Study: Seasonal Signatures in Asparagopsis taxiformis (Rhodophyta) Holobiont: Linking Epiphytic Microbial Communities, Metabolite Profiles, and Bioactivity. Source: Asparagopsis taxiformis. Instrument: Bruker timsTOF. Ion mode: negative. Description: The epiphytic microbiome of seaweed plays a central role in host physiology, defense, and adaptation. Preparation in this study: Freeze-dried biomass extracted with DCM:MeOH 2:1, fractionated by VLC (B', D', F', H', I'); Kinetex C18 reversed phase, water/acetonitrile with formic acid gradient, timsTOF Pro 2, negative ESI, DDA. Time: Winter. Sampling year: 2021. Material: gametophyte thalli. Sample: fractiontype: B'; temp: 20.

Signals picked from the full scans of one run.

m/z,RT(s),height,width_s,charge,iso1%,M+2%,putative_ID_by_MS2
371.317,463,2.5e3,6,-,-,-,
425.258,464,6.9e3,6,-,-,-,
323.187,464,2.4e3,8,-,-,-,
299.202,465,3.3e4,8,1,25,-,
321.211,466,8.6e3,5,-,-,-,
469.284,467,3.6e3,6,-,-,-,
263.165,468,3.1e3,4,-,-,-,
357.255,468,2.8e3,6,-,-,-,
233.155,472,4.3e4,6,1,18,-,
239.202,472,8.9e3,7,-,-,-,
286.891,473,2.8e3,67,-,-,-,
255.233,474,6.6e4,10,1,16,-,
339.218,474,2.7e3,6,-,-,-,
388.155,474,2.3e3,6,-,-,-,
246.898,475,3.5e3,78,-,-,-,
227.202,479,3.9e5,7,1,15,1,
301.218,479,4.2e3,7,-,-,-,
277.218,482,9.0e3,10,1,24,-,
469.238,483,2.9e3,71,-,-,-,
365.237,484,2.8e3,4,-,-,-,
247.171,485,6.7e3,5,-,-,-,
250.145,486,1.5e4,6,1,15,-,
134.973,486,2.5e3,85,-,-,-,
666.060,495,6.4e3,6,1,50,-,
329.213,495,3.2e3,5,-,-,-,
205.160,496,2.5e5,7,1,15,1,
639.024,496,5.8e3,13,-,-,-,
281.249,498,1.7e4,14,1,22,-,
253.217,499,1.9e5,9,1,18,-,
443.142,501,2.7e3,43,-,-,-,
291.197,502,2.5e4,6,1,17,-,
429.247,506,5.4e3,81,1,35,-,
303.233,506,3.8e3,8,-,-,-,
241.217,508,1.7e5,8,1,16,2,
279.233,512,2.5e5,7,1,20,-,
353.306,512,3.6e4,8,1,25,-,
302.221,512,5.0e3,15,-,-,-,
331.057,514,6.5e3,5,-,-,-,
291.197,515,8.2e3,8,-,-,-,
433.332,515,3.9e3,11,-,-,-,
343.267,516,3.0e3,94,-,-,-,
373.067,518,3.0e4,7,1,16,-,
301.217,518,2.4e4,15,-,-,-,
329.212,518,3.7e3,7,-,-,-,
489.268,520,2.7e3,75,-,-,-,
439.306,522,1.4e4,12,1,29,-,
525.343,522,3.9e3,31,-,-,-,
484.306,523,9.8e3,6,-,-,-,
267.233,525,3.7e4,12,1,19,-,
352.322,525,1.9e4,8,1,27,-,
307.196,525,6.1e3,26,-,-,-,
659.281,525,3.5e3,25,-,-,-,
365.219,525,2.9e3,28,-,-,-,
351.291,526,1.8e4,8,1,22,-,
412.343,526,1.3e4,7,-,-,-,
334.312,526,5.1e3,7,-,-,-,
465.224,526,4.4e3,65,-,-,-,
341.270,528,3.8e3,8,-,-,-,
350.307,530,1.3e4,8,1,30,-,
672.293,530,1.3e4,26,1,32,-,
428.338,530,1.2e4,8,1,27,-,
467.231,530,5.6e3,86,1,38,-,
305.249,530,5.4e3,8,-,-,-,
368.317,530,4.8e3,8,-,-,-,
404.294,530,4.8e3,10,-,-,-,
414.323,530,3.3e3,8,-,-,-,
233.191,531,9.1e3,4,-,-,-,
534.303,531,7.0e3,6,-,-,-,
521.220,533,2.9e3,53,-,-,-,
239.060,533,2.9e3,6,-,-,-,
154.947,533,2.7e3,87,-,-,-,
658.277,536,1.3e4,25,-,-,-,
255.233,538,3.8e6,7,1,17,2,
585.528,538,3.6e4,8,1,45,14,
295.226,538,8.0e3,8,-,-,-,
337.236,538,7.8e3,8,-,-,-,
313.192,538,7.8e3,8,-,-,-,
323.221,538,7.6e3,8,-,-,-,
533.455,538,6.7e3,7,-,-,-,
561.438,538,6.3e3,7,1,41,-,
663.505,538,6.0e3,8,1,55,-,
729.625,538,4.1e3,8,-,-,-,
355.212,538,3.7e3,7,-,-,-,
373.203,538,3.6e3,8,-,-,-,
525.211,538,3.2e3,41,-,-,-,
411.257,538,2.8e3,107,-,-,-,
315.189,538,2.6e3,7,-,-,-,
116.973,538,2.3e3,118,-,-,-,
411.169,539,2.4e3,54,-,-,-,
355.322,541,3.8e3,10,-,-,-,
303.233,546,4.1e4,10,1,22,-,
186.926,548,3.2e3,16,-,-,-,
281.249,550,1.8e6,7,1,20,2,
655.422,550,1.1e5,7,1,43,10,
691.398,550,5.4e4,7,1,42,39,
172.911,550,1.8e4,20,-,-,-,
611.544,550,1.8e4,9,1,51,15,
656.990,550,8.1e3,11,-,-,-,
339.207,550,5.2e3,9,-,-,-,
658.988,550,5.1e3,11,-,-,-,
349.236,550,4.9e3,9,-,-,-,
321.241,550,3.9e3,9,-,-,-,
689.521,550,3.8e3,9,-,-,-,
363.252,550,3.7e3,7,-,-,-,
755.640,550,2.8e3,7,-,-,-,
126.905,551,5.0e5,47,-,-,-,
295.265,551,1.0e4,14,-,-,-,
681.296,555,1.1e4,8,-,-,-,
499.364,555,1.1e4,8,-,-,-,
695.312,557,2.7e4,8,1,38,-,
238.912,557,4.8e3,121,-,-,-,
409.265,559,1.4e4,70,-,-,-,
415.306,559,1.1e4,8,-,-,-,
447.237,559,5.6e3,64,-,-,-,
288.779,559,4.1e3,26,-,-,-,
639.468,559,2.4e3,8,-,-,-,
443.242,561,8.2e4,65,1,34,-,
654.301,561,3.0e3,19,-,-,-,
640.289,561,2.8e3,19,-,-,-,
307.264,563,1.2e4,9,1,27,-,
525.379,563,6.3e3,8,-,-,-,
467.287,565,4.1e4,57,1,32,13,
282.281,565,6.4e3,15,-,-,-,
269.249,566,2.1e5,17,1,19,2,
445.239,566,3.7e4,65,1,29,-,
599.543,566,3.8e3,19,1,51,-,
407.265,568,1.4e5,66,1,29,-,
658.277,568,7.8e4,13,1,29,6,
672.293,568,5.7e4,13,1,28,6,
453.271,568,2.8e4,43,1,34,13,
652.286,568,1.0e4,13,1,35,-,
284.262,568,8.6e3,13,-,-,-,
488.257,568,6.3e3,13,1,31,-,
612.272,568,5.8e3,13,1,31,-,
648.248,568,5.6e3,13,1,30,-,
638.271,568,5.0e3,11,1,30,-,
410.266,568,3.5e3,63,-,-,-,
468.250,568,3.3e3,11,-,-,-,
237.916,570,2.5e3,116,-,-,-,
305.249,572,5.6e3,9,-,-,-,
242.176,574,3.2e4,13,-,-,-,C13H24NO3-
720.295,574,8.9e3,11,1,36,-,
328.286,574,7.5e3,11,-,-,-,
734.309,574,4.1e3,11,-,-,-,
697.510,574,3.7e3,13,-,-,-,
710.266,574,2.8e3,11,-,-,-,
654.486,576,2.6e3,15,-,-,-,
219.139,578,2.7e4,9,1,14,-,
765.482,578,7.8e3,9,-,-,-,
295.155,578,6.8e3,9,-,-,-,
281.140,578,4.9e3,9,-,-,-,
481.302,578,3.1e3,118,-,-,-,
157.124,580,1.9e4,13,1,10,-,
295.265,582,1.0e5,13,1,21,-,
567.390,582,1.3e4,9,1,36,-,
339.327,582,1.0e4,13,1,24,-,
609.458,582,5.5e3,9,-,-,-,
516.288,583,1.5e4,17,1,35,-,
223.029,583,8.2e3,8,-,-,-,
680.318,583,5.1e3,19,1,33,-,
666.303,583,2.6e3,19,-,-,-,
563.248,583,2.4e3,69,-,-,-,
686.308,585,1.5e5,17,1,33,6,
700.324,585,9.4e4,17,1,32,6,
640.303,585,1.1e4,19,1,32,-,
676.279,585,9.7e3,19,1,30,37,
476.276,585,7.2e3,15,1,37,-,
282.281,585,6.5e3,13,-,-,-,
496.282,585,6.1e3,17,1,34,-,
556.301,585,4.8e3,17,1,36,-,
634.276,585,3.1e3,9,-,-,-,
369.301,587,1.1e5,8,1,24,4,
755.552,587,2.9e3,8,-,-,-,
658.277,589,1.5e5,11,1,27,4,
672.293,589,1.0e5,11,1,28,5,
488.257,589,1.9e4,11,1,27,-,
612.272,589,1.6e4,11,1,29,-,
448.244,589,8.8e3,11,1,37,-,
468.251,589,8.3e3,9,1,22,-,
648.248,589,8.3e3,11,1,27,31,
405.037,589,7.3e3,15,-,-,-,
391.021,589,5.9e3,17,-,-,-,
652.287,589,5.3e3,11,1,30,29,
528.269,589,4.9e3,11,-,-,-,
304.266,589,4.0e3,9,-,-,-,
305.004,589,3.8e3,15,-,-,-,
345.016,589,3.3e3,15,-,-,-,
508.264,589,2.4e3,9,-,-,-,
365.343,591,1.5e4,11,1,27,-,
667.420,591,1.0e4,6,-,-,-,
332.297,591,6.9e3,19,-,-,-,
711.527,591,4.0e3,9,-,-,-,
283.264,595,3.3e6,7,1,19,2,
613.560,595,6.7e4,9,1,42,12,
757.656,595,8.7e3,9,1,60,-,
351.252,595,4.1e3,7,-,-,-,
925.844,595,3.8e3,7,-,-,-,
236.916,597,1.4e4,118,-,-,-,
441.263,598,9.3e3,77,1,33,-,
667.501,598,5.9e3,9,-,-,-,
309.280,602,5.1e4,9,1,24,-,
445.369,602,3.6e4,9,1,32,-,
949.609,602,6.3e3,11,1,48,-,
925.565,602,4.1e3,15,1,60,49,
935.593,602,2.6e3,11,-,-,-,
623.474,604,3.8e3,11,-,-,-,
326.270,606,4.6e3,11,1,35,-,
313.078,608,5.9e3,9,-,-,-,
239.060,608,2.6e3,9,-,-,-,
165.041,608,2.6e3,11,-,-,-,
818.308,608,2.6e3,39,-,-,-,
720.294,610,2.1e4,9,1,27,-,
328.286,610,1.3e4,11,-,-,-,
734.309,610,9.5e3,9,1,29,-,
351.203,610,4.9e3,129,-,-,-,
710.265,610,3.9e3,9,-,-,-,
451.293,612,1.4e4,111,1,30,-,
405.286,612,9.8e3,73,1,36,-,
886.561,612,4.6e3,25,1,59,-,
832.323,612,4.1e3,39,1,48,-,
616.286,612,3.3e3,8,-,-,-,
199.170,612,2.4e3,120,-,-,-,
456.273,613,3.9e3,6,-,-,-,
626.271,613,3.7e3,15,-,-,-,
725.542,613,2.8e3,11,-,-,-,
465.307,615,4.5e3,75,1,36,-,
395.389,615,4.2e3,30,-,-,-,
872.545,615,2.8e3,26,1,57,-,
389.309,617,2.8e5,81,1,27,-,
311.296,617,3.8e4,8,-,-,-,
834.646,617,1.1e4,38,1,55,16,
686.308,619,8.8e4,17,1,28,-,
700.324,619,4.8e4,17,1,32,-,
477.358,619,1.3e4,8,-,-,-,
496.283,619,2.6e3,17,-,-,-,
375.294,621,1.0e5,77,1,28,6,
655.423,621,1.1e4,13,1,47,-,
407.353,621,5.5e3,9,-,-,-,
459.327,621,4.6e3,13,-,-,-,
591.463,623,6.5e3,26,1,41,-,
605.479,623,4.8e3,38,1,45,-,
789.573,623,4.4e3,23,1,50,-,
765.529,623,3.3e3,21,1,60,41,
367.262,623,3.1e3,53,-,-,-,
775.557,623,2.5e3,25,-,-,-,
809.542,623,2.4e3,13,1,62,-,
391.311,625,1.7e4,85,-,-,-,
365.265,625,7.0e3,51,-,-,-,
443.353,625,5.0e3,11,-,-,-,
323.296,625,4.0e3,13,-,-,-,
297.281,627,2.9e4,8,1,20,-,
885.572,627,2.6e3,8,-,-,-,
951.581,629,2.6e3,9,-,-,-,
668.318,630,4.2e4,9,1,31,7,
682.334,630,2.7e4,9,1,31,-,
759.526,630,1.3e4,9,1,41,-,
745.511,630,7.1e3,9,1,44,-,
648.311,630,6.8e3,17,-,-,-,
735.482,630,6.2e3,9,1,53,68,
299.045,630,3.8e3,118,-,-,-,
975.626,630,3.3e3,13,1,50,-,
297.047,630,3.1e3,9,-,-,-,
555.267,630,2.4e3,117,-,-,-,
329.288,632,1.3e5,41,1,25,-,
662.328,632,7.2e3,9,1,40,-,
392.312,632,3.8e3,73,-,-,-,
637.489,632,3.2e3,6,-,-,-,
216.833,632,3.2e3,86,-,-,-,
622.313,632,3.0e3,13,-,-,-,
607.458,632,2.9e3,23,1,46,-,
498.298,632,2.3e3,17,-,-,-,
477.359,636,5.2e3,9,-,-,-,
418.343,636,3.7e3,49,-,-,-,
326.271,638,6.8e4,9,1,23,-,
736.289,638,1.6e4,13,1,30,-,
344.281,638,1.6e4,13,1,31,-,
282.281,638,1.4e4,13,1,27,-,
726.260,638,8.1e3,11,1,35,38,
734.309,638,6.5e3,26,1,32,-,
621.479,638,3.7e3,53,-,-,-,
710.265,638,3.6e3,26,-,-,-,
487.269,638,2.4e3,86,-,-,-,
690.283,640,1.4e4,17,1,29,-,
750.305,640,6.4e3,13,1,32,-,
365.285,640,3.5e3,23,-,-,-,
562.486,640,2.9e3,8,-,-,-,
746.346,640,2.7e3,24,-,-,-,
916.604,640,2.6e3,21,-,-,-,
112.986,642,2.4e4,107,-,-,-,
695.428,642,1.3e4,8,1,44,-,
419.152,642,4.8e3,127,-,-,-,
717.574,642,3.1e3,13,-,-,-,
477.387,642,2.3e3,64,-,-,-,
701.594,644,6.7e5,45,1,53,19,
587.340,644,3.1e4,71,1,41,47,
785.669,644,3.1e4,64,1,65,31,
653.459,644,1.9e4,69,1,54,50,
785.542,644,1.4e4,9,1,53,-,
715.610,644,1.3e4,72,-,-,-,
705.592,644,1.0e4,50,-,-,-,
417.341,644,1.0e4,65,-,-,-,
729.626,644,9.2e3,47,1,53,24,
771.526,644,8.7e3,11,1,42,21,
611.330,644,8.6e3,64,1,52,29,
620.484,644,7.4e3,79,-,-,-,
732.295,644,6.3e3,9,1,40,-,
509.262,644,6.1e3,116,1,53,-,
409.311,644,5.8e3,9,-,-,-,
761.498,644,5.5e3,11,1,48,38,
479.305,644,4.0e3,62,1,40,-,
515.282,644,3.8e3,90,-,-,-,
585.360,644,3.5e3,86,-,-,-,
525.311,644,3.5e3,80,-,-,-,
761.575,644,3.1e3,64,1,60,62,
683.638,644,2.8e3,43,-,-,-,
421.149,644,2.7e3,154,-,-,-,
332.289,644,2.6e3,43,-,-,-,
738.472,644,2.5e3,54,-,-,-,
708.651,644,2.4e3,43,-,-,-,
645.513,644,2.4e3,86,1,62,-,
605.447,644,2.4e3,69,-,-,-,
773.633,644,2.3e3,56,1,62,-,
718.315,645,1.0e6,15,1,30,5,C37H42F2N7O6-
704.299,645,4.5e5,17,1,32,5,
473.385,645,4.0e5,62,1,36,11,
533.406,645,2.9e5,54,1,40,13,
509.362,645,1.8e5,88,1,37,42,
641.573,645,1.4e5,52,1,51,19,
533.352,645,6.3e4,56,1,43,18,
423.028,645,4.7e4,17,1,12,-,
593.374,645,3.2e4,56,1,48,23,
551.363,645,2.1e4,58,1,48,25,
162.983,645,1.9e4,8,-,-,-,
409.012,645,1.0e4,19,-,-,-,
534.303,645,6.8e3,8,-,-,-,
706.585,645,3.6e3,63,-,-,-,
537.395,645,3.5e3,88,1,49,-,
357.320,645,3.5e3,56,-,-,-,
721.498,645,3.2e3,67,1,52,103,
845.636,645,3.2e3,47,1,65,-,
367.162,645,3.0e3,82,-,-,-,
397.334,645,2.9e3,23,-,-,-,
312.291,647,2.3e5,15,1,22,3,
694.271,647,1.3e5,15,1,28,35,
305.198,647,8.0e4,76,1,24,9,
1175.776,647,3.0e4,15,1,72,33,
598.275,647,1.2e4,15,-,-,-,
569.329,647,5.2e3,91,1,50,56,
221.067,647,5.1e3,73,-,-,-,
578.269,647,4.4e3,17,1,44,-,
719.551,647,3.9e3,38,1,49,-,
638.287,647,3.8e3,17,-,-,-,
1211.753,647,3.7e3,17,1,79,61,
713.434,647,3.0e3,9,-,-,-,
755.530,647,2.8e3,54,1,69,57,
707.580,647,2.8e3,69,-,-,-,
425.185,647,2.3e3,64,-,-,-,
677.550,649,3.2e5,60,1,49,49,
336.327,649,6.9e4,8,1,23,-,
239.078,649,4.6e4,86,1,17,-,
396.349,649,1.8e4,8,1,29,-,
623.453,649,9.0e3,13,-,-,-,
1173.760,649,8.7e3,15,1,80,-,
599.296,649,6.4e3,20,1,36,-,
172.958,649,6.3e3,17,-,-,-,
821.646,649,6.0e3,69,1,65,64,
597.369,649,4.6e3,64,1,52,-,
527.447,649,3.1e3,47,-,-,-,
611.383,649,2.7e3,67,1,52,-,
232.925,649,2.6e3,11,-,-,-,
744.628,649,2.5e3,30,1,60,-,
791.545,651,5.2e4,23,1,47,41,
755.567,651,1.0e4,23,1,45,-,
718.601,651,1.0e4,40,1,47,31,
678.451,651,5.7e3,52,1,57,27,
365.219,651,3.2e3,67,-,-,-,
815.589,653,1.2e5,23,1,50,13,
801.573,653,8.0e4,23,1,49,15,
365.164,653,1.9e4,73,1,30,-,
479.374,653,1.1e4,39,1,32,-,
383.175,653,3.0e3,84,-,-,-,
237.099,653,2.9e3,67,-,-,-,
172.843,653,2.6e3,59,-,-,-,
654.302,655,6.3e4,9,1,30,6,
484.306,655,4.1e4,8,1,28,-,
547.422,655,9.9e3,86,1,46,-,
462.359,655,8.8e3,6,-,-,-,
561.438,655,5.0e3,56,-,-,-,
501.417,655,4.4e3,67,-,-,-,
539.327,655,4.2e3,58,1,42,-,
359.015,655,3.3e3,13,-,-,-,
654.604,655,3.0e3,35,1,46,-,
835.557,657,1.4e5,11,1,52,15,
617.482,657,1.0e5,79,1,49,22,
821.542,657,9.3e4,11,1,52,16,
811.513,657,5.3e4,11,1,51,43,
579.358,657,2.8e4,83,1,45,20,
775.537,657,9.8e3,11,1,49,-,
677.449,657,9.3e3,48,-,-,-,
328.286,657,7.4e3,13,-,-,-,
